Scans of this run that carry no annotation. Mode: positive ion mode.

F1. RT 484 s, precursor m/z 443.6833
220.9472 67
222.9143 18
359.0617 100
360.0291 14
361.0539 26
406.0858 12
407.0752 31
424.3301 17
425.1643 30
426.1236 13

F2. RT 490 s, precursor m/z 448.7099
198.9949 4
230.0758 3
242.0213 100
243.0653 17
244.0504 30
256.0416 4
310.0931 7
430.1537 40
431.1467 11
432.1886 14

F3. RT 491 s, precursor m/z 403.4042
198.9737 36
201.0034 10
237.0341 17
293.0112 12
339.1129 35
340.1683 14
357.1452 18
375.0746 16
385.1424 100
386.0752 24

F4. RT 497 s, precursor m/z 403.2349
199.0490 15
277.0018 13
290.9830 11
329.0723 12
357.1202 12
375.1033 11
383.1247 13
384.2126 36
385.0892 100
386.1263 12

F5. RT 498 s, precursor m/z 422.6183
198.9812 11
267.0441 9
291.1017 7
321.0776 17
322.1080 6
385.1252 16
387.1125 24
403.1804 100
404.1289 20
405.1121 70

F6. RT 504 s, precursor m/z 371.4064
137.0758 9
165.0036 52
178.9302 7
193.1068 8
233.1331 11
259.1313 7
325.1517 13
352.0901 7
353.1709 100
354.1844 11

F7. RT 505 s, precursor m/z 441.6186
283.0995 9
380.2852 43
381.2635 12
404.1808 9
405.1857 25
407.1840 13
422.1767 28
423.1481 100
424.1578 22
425.2627 34

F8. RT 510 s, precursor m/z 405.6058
139.1318 8
198.9921 29
201.0324 12
227.0157 6
267.0594 12
363.1197 7
377.1681 6
387.1205 100
388.1131 23
389.0775 19

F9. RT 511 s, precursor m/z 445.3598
224.9771 8
243.1419 9
303.1665 3
308.0309 4
409.1566 15
417.1528 10
427.1217 100
428.1222 26
429.1382 27

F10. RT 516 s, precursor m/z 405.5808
139.1756 7
199.0000 26
200.9547 13
226.9993 10
267.0075 10
340.2059 7
377.1232 10
387.1311 100
388.1296 27
389.1292 27

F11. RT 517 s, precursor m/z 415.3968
119.1180 100
127.0157 6
133.0602 19
134.0967 5
247.0579 10
277.0587 16
279.1032 12
295.0586 30
296.0728 5
397.1351 15

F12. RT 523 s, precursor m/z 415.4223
119.1194 100
133.0885 20
247.0179 7
277.0898 11
295.0256 32
315.1815 6
360.0432 16
395.2619 7
397.1623 14
398.2376 6

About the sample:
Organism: Fungi
Mass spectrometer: amaZon X
Preparation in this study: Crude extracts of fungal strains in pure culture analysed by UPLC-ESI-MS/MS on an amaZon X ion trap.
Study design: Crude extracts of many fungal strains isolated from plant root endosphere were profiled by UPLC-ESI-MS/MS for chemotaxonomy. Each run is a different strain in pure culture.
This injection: method: UPLC-ESI-MS/MS, amaZon X; material: crude extract of pure fungal culture; setting: root endosphere isolate
Project: Metabolomics-based chemotaxonomy of root endophytic fungi - UPLC-ESI-MS/MS dataset
Accession: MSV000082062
